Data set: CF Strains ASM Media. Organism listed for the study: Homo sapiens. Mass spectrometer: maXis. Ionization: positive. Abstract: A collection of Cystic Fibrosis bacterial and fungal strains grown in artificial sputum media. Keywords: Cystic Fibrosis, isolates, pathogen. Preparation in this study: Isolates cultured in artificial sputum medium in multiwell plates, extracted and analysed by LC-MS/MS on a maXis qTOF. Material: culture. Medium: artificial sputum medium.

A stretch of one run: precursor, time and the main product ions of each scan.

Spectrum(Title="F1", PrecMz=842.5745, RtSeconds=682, Mz=[66.030, 87.044, 150.930, 177.121, 184.889, 226.957, 234.180, 273.189, 300.166, 346.161, 381.136, 417.244, 617.436, 617.500, 661.460, 695.646, 753.978, 781.547, 782.572, 830.605, 836.040, 842.574], rel_int=[16, 22, 16, 19, 16, 19, 16, 16, 18, 16, 16, 18, 17, 16, 25, 18, 17, 19, 48, 19, 18, 100])

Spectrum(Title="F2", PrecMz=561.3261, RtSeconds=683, Mz=[107.968, 132.119, 135.006, 170.052, 180.144, 199.099, 246.750, 249.106, 282.281, 308.298, 330.850, 424.241, 451.306, 457.275, 469.315, 515.311, 516.335, 558.430, 559.381, 559.518, 559.633, 561.326], rel_int=[12, 13, 15, 13, 12, 13, 13, 17, 18, 12, 14, 12, 13, 18, 14, 25, 25, 12, 90, 82, 14, 100])

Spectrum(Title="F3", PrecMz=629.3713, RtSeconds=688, Mz=[87.044, 160.108, 186.118, 200.119, 215.145, 218.920, 256.161, 299.064, 327.992, 371.254, 409.263, 411.276, 438.288, 483.375, 496.278, 531.044, 558.495, 591.568, 625.294, 627.568, 627.787, 629.373], rel_int=[6, 8, 9, 7, 6, 7, 7, 6, 7, 6, 8, 8, 8, 7, 6, 7, 7, 7, 6, 10, 6, 100])

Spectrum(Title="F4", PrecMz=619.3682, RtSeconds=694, Mz=[95.087, 186.127, 219.179, 256.260, 264.266, 266.288, 282.274, 327.182, 351.967, 455.988, 457.989, 478.007, 482.960, 513.141, 515.444, 526.962, 535.447, 540.013, 558.023, 594.395, 617.382, 619.368], rel_int=[16, 14, 12, 20, 12, 13, 17, 13, 14, 12, 16, 19, 13, 16, 13, 16, 14, 15, 20, 13, 15, 100])

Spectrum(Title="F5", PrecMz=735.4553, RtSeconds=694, Mz=[96.092, 122.072, 125.004, 163.115, 164.117, 184.076, 185.077, 242.289, 255.160, 267.262, 311.178, 320.155, 321.162, 338.146, 476.312, 575.430, 593.538, 675.953, 699.405, 715.690, 731.916, 735.449], rel_int=[20, 14, 17, 16, 14, 100, 27, 11, 14, 14, 12, 11, 13, 13, 14, 26, 14, 13, 12, 15, 12, 46])

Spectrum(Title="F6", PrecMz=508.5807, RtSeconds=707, Mz=[89.060, 139.832, 159.164, 195.058, 237.109, 239.088, 254.256, 255.290, 256.263, 265.034, 265.717, 265.765, 270.286, 318.787, 324.899, 381.330, 438.454, 441.030, 447.295, 469.379, 505.518, 508.578], rel_int=[12, 9, 8, 7, 12, 8, 10, 7, 8, 8, 11, 11, 9, 8, 11, 10, 8, 7, 15, 14, 10, 100])

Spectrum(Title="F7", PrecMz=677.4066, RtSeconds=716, Mz=[96.055, 173.093, 177.078, 216.925, 221.111, 264.275, 278.137, 292.309, 294.308, 297.282, 322.203, 322.318, 332.877, 486.076, 583.162, 595.520, 621.369, 664.466, 673.650, 675.256, 675.672, 677.406], rel_int=[11, 11, 13, 13, 13, 11, 13, 25, 20, 14, 12, 11, 15, 13, 12, 11, 11, 12, 13, 12, 13, 100])

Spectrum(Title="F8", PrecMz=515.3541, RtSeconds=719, Mz=[88.078, 173.222, 175.951, 208.951, 226.955, 228.241, 258.279, 283.267, 284.290, 302.093, 320.799, 325.810, 332.297, 336.806, 381.809, 415.115, 467.319, 469.371, 513.330, 513.371, 513.416, 515.355], rel_int=[16, 15, 17, 12, 11, 10, 14, 32, 12, 10, 12, 11, 11, 11, 12, 14, 11, 14, 12, 17, 12, 100])

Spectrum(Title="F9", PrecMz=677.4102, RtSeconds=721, Mz=[80.947, 88.048, 101.059, 109.102, 121.097, 155.068, 214.155, 226.141, 226.955, 237.143, 254.253, 292.317, 310.319, 371.181, 439.217, 491.257, 495.255, 567.315, 620.517, 661.647, 675.654, 677.410], rel_int=[15, 12, 15, 15, 13, 12, 13, 15, 16, 13, 14, 18, 12, 14, 13, 12, 14, 13, 13, 13, 18, 100])

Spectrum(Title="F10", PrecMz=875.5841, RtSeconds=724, Mz=[87.046, 169.102, 197.099, 241.089, 263.189, 324.118, 379.177, 395.277, 397.191, 621.437, 624.603, 639.023, 702.878, 762.505, 808.643, 809.553, 824.856, 853.579, 853.619, 872.629, 873.627, 875.581], rel_int=[15, 15, 19, 17, 17, 14, 22, 17, 17, 17, 15, 22, 15, 16, 15, 16, 15, 15, 15, 62, 18, 100])

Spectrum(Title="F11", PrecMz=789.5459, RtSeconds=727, Mz=[127.955, 167.980, 183.839, 184.072, 217.186, 243.209, 254.149, 279.090, 282.263, 357.150, 527.017, 605.544, 618.449, 623.199, 647.621, 649.514, 670.281, 747.497, 749.515, 786.012, 787.675, 789.540], rel_int=[13, 17, 14, 100, 15, 12, 13, 18, 15, 19, 13, 15, 13, 14, 14, 15, 14, 15, 13, 19, 16, 74])

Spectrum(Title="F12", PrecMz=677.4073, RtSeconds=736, Mz=[82.945, 183.055, 215.108, 216.925, 218.914, 230.116, 278.163, 284.914, 310.319, 361.385, 367.255, 369.357, 401.208, 459.420, 487.440, 549.303, 577.516, 608.347, 633.448, 675.422, 675.602, 677.412], rel_int=[12, 19, 16, 13, 11, 14, 11, 11, 11, 20, 13, 14, 16, 14, 18, 13, 12, 14, 11, 12, 12, 100])

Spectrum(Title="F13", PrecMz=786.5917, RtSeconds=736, Mz=[124.086, 145.068, 175.034, 184.073, 184.122, 185.071, 196.867, 203.127, 279.086, 286.988, 297.093, 297.166, 353.158, 508.294, 600.497, 674.447, 724.518, 729.524, 733.100, 783.563, 784.579, 786.582], rel_int=[22, 19, 22, 100, 24, 28, 18, 57, 41, 17, 39, 21, 48, 18, 28, 17, 21, 18, 17, 17, 29, 55])

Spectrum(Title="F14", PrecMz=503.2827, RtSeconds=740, Mz=[111.119, 133.119, 181.952, 219.182, 230.985, 246.971, 262.248, 268.306, 279.085, 310.841, 318.780, 329.166, 341.204, 399.235, 412.765, 423.103, 437.206, 437.452, 457.274, 500.551, 501.353, 503.282], rel_int=[15, 16, 11, 15, 15, 11, 11, 12, 16, 14, 11, 12, 12, 11, 16, 14, 14, 14, 28, 15, 21, 100])

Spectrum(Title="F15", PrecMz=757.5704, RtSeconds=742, Mz=[80.947, 86.099, 87.042, 142.117, 177.110, 179.073, 184.073, 185.081, 226.951, 239.234, 242.283, 299.057, 313.106, 365.189, 387.198, 492.548, 526.333, 641.926, 645.447, 691.521, 697.497, 757.572], rel_int=[13, 14, 11, 11, 11, 12, 100, 11, 11, 13, 11, 13, 11, 12, 11, 11, 11, 11, 11, 14, 11, 41])

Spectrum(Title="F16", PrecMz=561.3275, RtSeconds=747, Mz=[161.020, 173.081, 226.976, 258.005, 258.094, 278.194, 282.279, 284.298, 310.324, 374.006, 457.291, 461.195, 501.426, 515.319, 515.354, 522.547, 542.472, 542.505, 558.577, 559.384, 559.519, 561.326], rel_int=[9, 12, 8, 8, 9, 13, 16, 8, 9, 9, 17, 9, 9, 18, 11, 8, 8, 8, 10, 20, 55, 100])

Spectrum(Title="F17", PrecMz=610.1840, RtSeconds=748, Mz=[48.929, 108.083, 115.079, 150.049, 204.121, 221.084, 222.085, 225.041, 239.094, 266.995, 268.994, 269.986, 281.053, 285.010, 299.063, 310.309, 355.069, 356.068, 357.069, 373.084, 418.989, 541.454], rel_int=[15, 17, 17, 16, 16, 41, 15, 16, 33, 24, 16, 17, 19, 56, 32, 15, 100, 55, 16, 22, 21, 14])

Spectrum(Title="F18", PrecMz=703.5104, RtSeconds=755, Mz=[119.874, 132.986, 157.121, 162.998, 184.075, 209.086, 217.080, 282.252, 322.167, 325.197, 353.149, 361.974, 435.297, 462.244, 479.323, 519.360, 566.145, 591.388, 639.484, 646.558, 673.113, 703.511], rel_int=[8, 8, 11, 8, 23, 7, 10, 10, 7, 7, 7, 7, 8, 9, 7, 8, 7, 26, 9, 7, 8, 100])

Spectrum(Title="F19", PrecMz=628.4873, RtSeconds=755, Mz=[95.009, 210.883, 222.909, 224.276, 281.055, 285.162, 290.965, 316.237, 389.226, 430.755, 517.318, 557.025, 560.499, 560.578, 561.503, 562.504, 572.501, 585.535, 586.565, 591.365, 625.607, 626.657], rel_int=[10, 14, 13, 9, 13, 15, 11, 11, 11, 10, 11, 9, 100, 10, 38, 12, 12, 9, 15, 9, 10, 10])

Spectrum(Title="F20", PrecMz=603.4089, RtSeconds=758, Mz=[87.047, 111.070, 135.004, 146.983, 158.961, 169.191, 200.851, 204.138, 218.087, 295.268, 300.300, 332.987, 372.378, 417.246, 452.283, 474.303, 520.599, 560.439, 601.423, 601.531, 601.865, 603.405], rel_int=[14, 10, 11, 11, 11, 10, 12, 15, 11, 11, 13, 12, 12, 12, 11, 11, 13, 11, 13, 13, 11, 100])

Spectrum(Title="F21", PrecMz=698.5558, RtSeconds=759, Mz=[148.958, 181.047, 181.082, 203.128, 209.080, 210.085, 215.128, 235.055, 253.073, 254.073, 255.081, 263.122, 291.158, 310.134, 327.139, 341.194, 353.093, 473.004, 562.505, 568.428, 591.409, 675.923], rel_int=[14, 35, 14, 17, 14, 13, 17, 39, 100, 32, 14, 13, 14, 13, 14, 13, 13, 16, 16, 18, 18, 18])

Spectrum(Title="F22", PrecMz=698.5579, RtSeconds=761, Mz=[46.047, 87.052, 139.072, 175.137, 179.087, 181.049, 182.064, 189.051, 190.063, 207.070, 209.081, 253.071, 254.076, 265.157, 309.135, 311.305, 327.141, 482.546, 539.037, 560.493, 561.501, 591.388], rel_int=[16, 12, 12, 12, 15, 24, 11, 14, 15, 38, 18, 100, 13, 12, 20, 13, 22, 13, 12, 20, 13, 24])

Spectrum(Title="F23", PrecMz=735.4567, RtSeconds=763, Mz=[164.010, 183.978, 184.074, 200.125, 242.284, 278.934, 283.846, 314.209, 345.790, 513.382, 521.417, 573.056, 589.369, 597.478, 646.420, 670.232, 670.599, 671.617, 714.562, 733.538, 733.549, 735.462], rel_int=[24, 24, 15, 16, 15, 18, 17, 19, 17, 17, 19, 14, 15, 15, 15, 14, 19, 17, 16, 18, 14, 100])

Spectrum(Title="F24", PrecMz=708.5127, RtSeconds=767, Mz=[184.079, 246.126, 323.162, 350.160, 435.281, 439.208, 495.263, 496.263, 497.264, 551.325, 552.330, 575.202, 592.385, 607.388, 608.397, 662.491, 663.456, 664.457, 704.515, 705.519, 705.612, 706.522], rel_int=[19, 16, 17, 16, 18, 21, 43, 18, 18, 43, 37, 17, 20, 81, 41, 16, 49, 32, 84, 100, 16, 32])

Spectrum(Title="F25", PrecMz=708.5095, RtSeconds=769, Mz=[287.156, 371.962, 439.207, 474.799, 474.951, 495.266, 496.270, 551.329, 552.330, 607.391, 608.392, 609.396, 610.372, 644.800, 663.453, 664.456, 664.509, 665.454, 704.511, 705.429, 705.515, 705.579], rel_int=[9, 9, 12, 8, 8, 50, 42, 88, 34, 100, 59, 9, 8, 8, 81, 28, 8, 10, 21, 14, 11, 9])

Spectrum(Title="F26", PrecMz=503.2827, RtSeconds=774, Mz=[100.076, 107.967, 242.106, 283.155, 299.149, 302.169, 311.181, 311.262, 331.207, 341.194, 357.188, 368.368, 399.243, 415.216, 438.234, 452.958, 457.275, 458.286, 458.338, 500.370, 501.353, 503.282], rel_int=[10, 13, 12, 14, 7, 9, 9, 8, 8, 10, 9, 12, 7, 8, 8, 8, 17, 21, 6, 9, 22, 100])

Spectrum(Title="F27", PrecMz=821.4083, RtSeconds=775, Mz=[117.088, 154.106, 156.140, 158.122, 161.110, 162.998, 184.065, 203.136, 216.921, 255.087, 287.014, 297.059, 310.311, 353.048, 607.385, 684.912, 685.276, 685.434, 686.438, 687.436, 687.521, 773.390], rel_int=[9, 10, 36, 11, 11, 10, 9, 11, 10, 14, 10, 8, 10, 10, 11, 9, 12, 100, 41, 23, 9, 10])

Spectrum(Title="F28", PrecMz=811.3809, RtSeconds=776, Mz=[87.046, 144.116, 150.106, 152.079, 184.072, 184.111, 242.307, 338.196, 387.307, 505.330, 589.345, 594.210, 605.544, 607.387, 627.529, 664.446, 684.907, 685.436, 686.436, 687.429, 751.604, 809.728], rel_int=[15, 12, 16, 26, 18, 12, 14, 16, 16, 14, 13, 12, 12, 12, 12, 12, 18, 100, 35, 12, 12, 12])

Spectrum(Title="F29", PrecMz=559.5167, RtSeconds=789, Mz=[140.906, 153.128, 158.961, 162.996, 185.985, 200.963, 215.160, 216.927, 226.949, 228.926, 244.973, 283.262, 298.946, 387.272, 399.176, 434.443, 507.729, 517.305, 517.337, 521.378, 557.586, 559.516], rel_int=[12, 10, 27, 12, 9, 14, 10, 11, 29, 10, 15, 19, 12, 11, 12, 9, 10, 9, 9, 9, 10, 100])

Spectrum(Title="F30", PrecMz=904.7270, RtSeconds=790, Mz=[113.134, 203.136, 241.065, 241.109, 242.285, 243.289, 244.177, 244.227, 244.292, 247.161, 282.881, 313.028, 331.251, 342.866, 447.903, 528.967, 551.328, 663.454, 664.456, 782.634, 837.691, 840.557], rel_int=[13, 13, 12, 12, 100, 22, 15, 16, 13, 17, 14, 11, 12, 12, 12, 13, 21, 37, 26, 12, 12, 12])

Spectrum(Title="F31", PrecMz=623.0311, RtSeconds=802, Mz=[185.980, 200.952, 246.862, 256.028, 269.933, 307.022, 327.013, 353.945, 393.968, 413.976, 415.972, 417.443, 433.821, 455.978, 475.984, 477.983, 479.937, 488.212, 540.004, 541.005, 558.016, 623.029], rel_int=[21, 19, 19, 21, 28, 20, 22, 20, 38, 58, 25, 22, 21, 25, 31, 32, 20, 20, 69, 39, 32, 100])

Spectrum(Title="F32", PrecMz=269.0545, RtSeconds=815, Mz=[82.982, 97.971, 98.978, 100.990, 112.994, 116.987, 128.901, 131.002, 132.006, 149.014, 149.959, 156.979, 160.926, 177.014, 177.862, 186.946, 191.881, 197.015, 224.121, 234.831, 244.948, 249.853], rel_int=[40, 15, 21, 12, 25, 36, 13, 100, 21, 34, 11, 11, 16, 12, 12, 11, 11, 10, 11, 14, 11, 11])

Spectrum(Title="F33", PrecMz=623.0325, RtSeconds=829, Mz=[204.974, 274.929, 289.942, 331.954, 350.852, 351.960, 352.940, 383.024, 393.976, 395.961, 415.978, 455.988, 470.741, 475.993, 477.993, 539.825, 540.005, 541.013, 558.017, 559.011, 581.300, 623.032], rel_int=[15, 15, 18, 23, 16, 17, 18, 15, 25, 15, 33, 25, 14, 25, 30, 13, 85, 16, 41, 14, 14, 100])
